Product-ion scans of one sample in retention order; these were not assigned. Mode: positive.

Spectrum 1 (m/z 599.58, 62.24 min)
{"Mz": [135.117, 137.133, 149.023, 149.132, 151.148, 157.122, 175.133, 233.175, 233.226, 239.237, 251.236, 313.273, 314.276, 325.273, 326.277, 327.289, 328.292, 563.545, 564.540, 565.519, 566.522, 579.534],
 "h": [6, 9, 5, 5, 5, 7, 17, 5, 5, 7, 4, 81, 15, 93, 25, 100, 20, 6, 4, 55, 21, 5]}

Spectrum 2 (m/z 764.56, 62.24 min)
{"Mz": [225.042, 233.175, 256.263, 285.008, 285.277, 291.217, 299.061, 300.061, 327.077, 355.070, 359.028, 375.197, 393.297, 394.301, 453.220, 563.374, 579.360, 580.365, 650.644, 679.460, 705.499, 737.503],
 "h": [22, 86, 17, 15, 18, 17, 28, 14, 25, 16, 17, 18, 100, 26, 42, 14, 44, 15, 18, 17, 14, 14]}

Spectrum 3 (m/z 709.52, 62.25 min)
{"Mz": [149.023, 157.122, 159.138, 175.133, 176.136, 227.200, 233.175, 251.186, 253.143, 291.216, 312.326, 327.078, 383.141, 453.218, 454.221, 509.281, 510.284, 579.367, 597.444, 635.422, 636.426, 707.563],
 "h": [14, 40, 10, 100, 10, 11, 45, 7, 12, 9, 23, 10, 9, 11, 9, 27, 11, 9, 9, 37, 20, 17]}

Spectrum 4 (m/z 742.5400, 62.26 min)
{"Mz": [157.122, 159.138, 167.056, 175.133, 176.136, 184.073, 223.063, 225.043, 227.200, 233.175, 239.094, 285.009, 291.216, 299.061, 300.062, 301.059, 344.975, 355.069, 359.028, 360.029, 413.266, 621.417],
 "h": [38, 10, 12, 100, 10, 11, 10, 27, 12, 45, 13, 32, 10, 69, 20, 10, 12, 23, 33, 10, 30, 10]}

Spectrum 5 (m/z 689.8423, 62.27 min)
{"Mz": [149.023, 150.027, 157.122, 167.034, 175.133, 176.136, 233.175, 291.216, 301.141, 327.078, 383.140, 413.266, 447.292, 453.219, 505.334, 509.282, 563.377, 579.359, 621.418, 635.423, 636.428, 679.459],
 "h": [100, 9, 34, 12, 93, 9, 43, 10, 11, 19, 19, 17, 11, 23, 10, 41, 10, 11, 9, 30, 10, 11]}

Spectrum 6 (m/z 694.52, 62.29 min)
{"Mz": [149.023, 157.086, 157.122, 159.138, 167.034, 175.133, 225.043, 233.174, 291.216, 299.061, 301.140, 309.227, 311.295, 383.085, 413.266, 414.269, 439.149, 509.225, 565.290, 566.292, 567.291, 692.526],
 "h": [92, 46, 42, 9, 14, 100, 13, 48, 9, 9, 16, 9, 34, 9, 58, 21, 25, 12, 69, 35, 9, 11]}

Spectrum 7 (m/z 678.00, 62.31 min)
{"Mz": [149.023, 149.132, 157.122, 175.133, 233.175, 247.242, 265.252, 282.279, 383.086, 384.089, 439.149, 440.152, 441.148, 455.181, 495.269, 509.227, 510.231, 511.239, 551.322, 565.290, 566.293, 567.292],
 "h": [5, 4, 9, 20, 9, 8, 6, 13, 48, 14, 88, 28, 7, 4, 7, 36, 14, 11, 4, 100, 47, 15]}

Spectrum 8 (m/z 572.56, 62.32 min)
{"Mz": [123.117, 133.086, 137.133, 149.023, 157.122, 175.133, 182.191, 227.201, 233.174, 243.231, 285.242, 286.245, 299.258, 300.261, 311.258, 313.274, 314.277, 327.290, 413.266, 447.290, 537.527, 538.533],
 "h": [6, 3, 4, 7, 12, 24, 5, 8, 8, 5, 3, 3, 100, 22, 3, 29, 9, 3, 6, 3, 8, 4]}

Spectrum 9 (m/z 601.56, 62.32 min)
{"Mz": [133.101, 135.117, 137.133, 157.122, 175.133, 175.148, 203.180, 233.173, 239.237, 269.226, 287.237, 313.273, 314.277, 325.273, 326.277, 327.289, 328.292, 329.295, 564.540, 565.519, 566.522, 567.527],
 "h": [6, 3, 11, 9, 23, 6, 11, 10, 17, 13, 13, 87, 20, 40, 39, 95, 27, 6, 6, 100, 56, 13]}

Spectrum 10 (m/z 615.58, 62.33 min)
{"Mz": [137.133, 151.148, 157.122, 175.133, 201.164, 227.201, 233.175, 235.243, 267.210, 269.226, 271.263, 285.221, 287.237, 313.274, 314.276, 327.289, 328.292, 329.296, 341.305, 579.535, 580.538, 581.541],
 "h": [8, 4, 5, 14, 3, 5, 7, 5, 5, 4, 3, 4, 4, 8, 4, 100, 30, 4, 4, 69, 32, 10]}

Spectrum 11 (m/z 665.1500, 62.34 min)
{"Mz": [149.024, 157.122, 159.138, 175.133, 176.136, 225.043, 233.175, 285.010, 291.217, 311.293, 343.054, 359.028, 363.290, 389.249, 439.203, 447.294, 495.266, 496.269, 505.333, 563.376, 621.415, 663.534],
 "h": [18, 41, 10, 100, 10, 10, 40, 11, 8, 11, 8, 44, 10, 7, 17, 11, 39, 17, 9, 12, 10, 17]}

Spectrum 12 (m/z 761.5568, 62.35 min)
{"Mz": [157.122, 175.133, 184.073, 223.063, 225.043, 227.200, 233.175, 285.009, 299.062, 300.062, 300.290, 355.070, 359.028, 393.298, 535.242, 536.246, 591.306, 592.309, 593.309, 621.417, 679.461, 737.504],
 "h": [7, 20, 100, 5, 10, 13, 9, 9, 14, 6, 6, 8, 9, 10, 12, 7, 40, 28, 12, 5, 5, 5]}

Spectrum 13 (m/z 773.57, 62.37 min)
{"Mz": [175.133, 184.073, 185.077, 225.042, 233.175, 247.205, 299.061, 355.070, 359.027, 383.203, 413.265, 414.269, 447.294, 505.333, 563.377, 621.421, 645.408, 679.461, 737.500],
 "h": [25, 100, 3, 4, 11, 2, 6, 2, 3, 9, 6, 3, 4, 4, 4, 3, 3, 3, 4]}

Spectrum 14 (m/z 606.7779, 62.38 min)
{"Mz": [133.086, 149.023, 157.122, 159.138, 175.133, 176.136, 217.105, 233.174, 276.268, 277.252, 294.279, 295.282, 389.252, 447.292, 505.334, 563.375, 604.534],
 "h": [3, 2, 10, 2, 20, 2, 3, 9, 11, 3, 100, 12, 3, 3, 3, 2, 4]}

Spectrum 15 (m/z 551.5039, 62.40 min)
{"Mz": [55.055, 57.034, 57.071, 59.050, 60.053, 67.055, 69.071, 71.086, 81.070, 83.086, 85.102, 87.045, 89.060, 95.086, 97.065, 97.102, 99.081, 109.102, 115.076, 117.091, 123.117, 265.962],
 "h": [3, 20, 26, 100, 4, 6, 9, 26, 10, 8, 17, 17, 3, 14, 3, 6, 6, 7, 9, 15, 4, 3]}

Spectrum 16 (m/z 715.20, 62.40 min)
{"Mz": [149.023, 149.045, 157.122, 175.133, 187.075, 223.063, 225.043, 227.200, 233.175, 239.094, 285.009, 286.009, 287.008, 299.061, 300.062, 301.059, 355.070, 356.070, 357.067, 359.028, 360.029, 361.026],
 "h": [33, 16, 17, 42, 35, 19, 48, 29, 19, 17, 92, 22, 16, 100, 30, 24, 58, 20, 15, 50, 18, 16]}

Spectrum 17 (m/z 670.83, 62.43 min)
{"Mz": [149.023, 157.122, 167.034, 175.133, 205.195, 225.043, 227.200, 233.175, 261.258, 285.009, 286.010, 299.061, 341.304, 355.070, 356.071, 357.066, 359.029, 360.029, 361.026, 363.289, 447.292, 563.376],
 "h": [100, 19, 10, 42, 5, 9, 41, 19, 8, 21, 7, 11, 8, 15, 6, 6, 14, 11, 13, 10, 5, 5]}

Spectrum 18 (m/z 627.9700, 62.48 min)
{"Mz": [173.133, 175.133, 201.164, 227.200, 228.204, 233.175, 293.226, 294.279, 311.233, 313.278, 325.273, 327.289, 339.290, 341.305, 413.267, 505.332, 591.532, 592.537, 593.549, 594.553, 621.413, 625.518],
 "h": [10, 67, 10, 100, 13, 32, 12, 13, 12, 17, 16, 30, 11, 14, 10, 10, 21, 14, 31, 13, 10, 16]}

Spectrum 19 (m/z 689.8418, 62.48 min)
{"Mz": [149.023, 150.027, 157.122, 175.133, 176.136, 233.174, 291.215, 301.141, 327.077, 383.140, 389.250, 413.265, 439.148, 447.291, 453.218, 505.334, 509.281, 563.378, 579.292, 621.419, 635.422, 679.460],
 "h": [69, 9, 37, 100, 9, 43, 10, 14, 14, 11, 9, 22, 11, 12, 17, 12, 24, 10, 13, 13, 16, 13]}

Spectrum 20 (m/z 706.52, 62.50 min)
{"Mz": [225.042, 227.201, 233.174, 234.178, 285.009, 291.215, 299.062, 312.326, 316.320, 327.078, 328.080, 355.069, 453.219, 454.223, 505.332, 509.283, 579.364, 580.362, 581.366, 635.424, 649.441, 679.459],
 "h": [10, 12, 67, 11, 13, 13, 16, 10, 13, 89, 18, 12, 100, 35, 10, 17, 55, 26, 10, 29, 15, 11]}

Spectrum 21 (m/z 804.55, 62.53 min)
{"Mz": [171.005, 175.133, 184.073, 189.016, 233.174, 285.009, 299.061, 301.141, 302.145, 355.071, 359.028, 413.266, 414.269, 415.272],
 "h": [4, 5, 10, 5, 2, 2, 3, 31, 6, 3, 2, 100, 32, 6]}

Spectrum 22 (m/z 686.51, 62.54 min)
{"Mz": [149.023, 157.122, 159.138, 167.034, 175.133, 176.136, 225.043, 233.175, 285.010, 299.061, 313.274, 341.305, 355.070, 359.028, 360.030, 361.026, 389.253, 447.295, 505.334, 563.377, 621.420, 679.461],
 "h": [100, 38, 9, 13, 86, 10, 13, 32, 18, 13, 10, 37, 16, 34, 14, 11, 12, 13, 16, 14, 16, 13]}

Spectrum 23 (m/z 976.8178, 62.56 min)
{"Mz": [71.086, 81.071, 85.102, 95.086, 149.023, 150.027, 167.034, 313.273],
 "h": [13, 2, 3, 3, 100, 8, 13, 4]}

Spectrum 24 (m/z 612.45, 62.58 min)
{"Mz": [137.133, 149.024, 157.122, 175.133, 227.200, 233.175, 239.095, 285.009, 299.061, 311.263, 313.274, 325.273, 327.289, 339.288, 341.305, 355.070, 356.070, 447.293, 563.376, 577.518, 578.521, 579.534],
 "h": [9, 9, 23, 50, 33, 18, 7, 24, 11, 7, 15, 13, 100, 9, 8, 18, 7, 8, 8, 16, 8, 84]}

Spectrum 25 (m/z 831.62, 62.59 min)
{"Mz": [175.133, 176.137, 184.074, 225.043, 233.175, 263.081, 285.009, 291.216, 299.061, 355.069, 359.029, 389.251, 413.266, 441.296, 447.293, 505.335, 551.500, 563.378, 621.420, 679.460, 737.503, 795.542],
 "h": [100, 9, 27, 10, 50, 11, 11, 11, 18, 13, 10, 9, 21, 18, 13, 15, 8, 15, 13, 13, 16, 15]}

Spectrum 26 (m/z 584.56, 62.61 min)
{"Mz": [123.117, 137.133, 151.148, 221.226, 227.201, 239.237, 257.248, 285.242, 311.257, 313.274, 325.274, 326.277, 341.305, 551.504],
 "h": [7, 4, 2, 2, 4, 15, 5, 4, 3, 100, 14, 4, 5, 59]}

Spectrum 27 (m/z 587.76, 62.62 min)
{"Mz": [123.117, 137.132, 151.148, 221.226, 239.237, 240.240, 257.247, 285.242, 313.273, 314.277, 315.280, 326.276, 341.304, 551.503, 552.506, 553.508],
 "h": [7, 5, 2, 3, 15, 3, 6, 4, 100, 28, 3, 2, 4, 49, 23, 6]}

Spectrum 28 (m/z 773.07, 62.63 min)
{"Mz": [175.133, 176.136, 184.073, 225.043, 233.175, 251.185, 291.216, 299.061, 313.274, 383.204, 384.208, 389.252, 413.266, 414.268, 447.293, 505.334, 535.242, 563.376, 592.604, 621.420, 679.461, 737.502],
 "h": [59, 5, 100, 5, 28, 4, 6, 5, 5, 25, 6, 5, 11, 4, 7, 9, 5, 8, 6, 7, 10, 9]}

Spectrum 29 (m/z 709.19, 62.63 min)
{"Mz": [149.023, 157.122, 159.138, 173.117, 175.133, 176.136, 227.200, 233.174, 234.178, 249.149, 251.185, 291.216, 309.227, 447.293, 505.335, 563.376, 591.495, 592.501, 599.459, 621.418, 635.424, 679.460],
 "h": [13, 40, 9, 6, 100, 11, 9, 47, 7, 7, 6, 11, 6, 7, 6, 6, 18, 8, 6, 7, 7, 9]}

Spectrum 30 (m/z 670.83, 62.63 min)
{"Mz": [149.023, 157.122, 167.034, 175.133, 225.043, 227.200, 233.175, 285.009, 286.010, 291.217, 299.061, 313.275, 328.180, 341.305, 355.070, 359.028, 360.028, 361.026, 447.294, 505.336, 563.377, 621.418],
 "h": [100, 14, 9, 35, 4, 39, 17, 12, 4, 4, 10, 5, 7, 13, 8, 7, 4, 6, 5, 4, 5, 4]}

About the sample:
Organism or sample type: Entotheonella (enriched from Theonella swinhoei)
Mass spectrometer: Q Exactive
Project: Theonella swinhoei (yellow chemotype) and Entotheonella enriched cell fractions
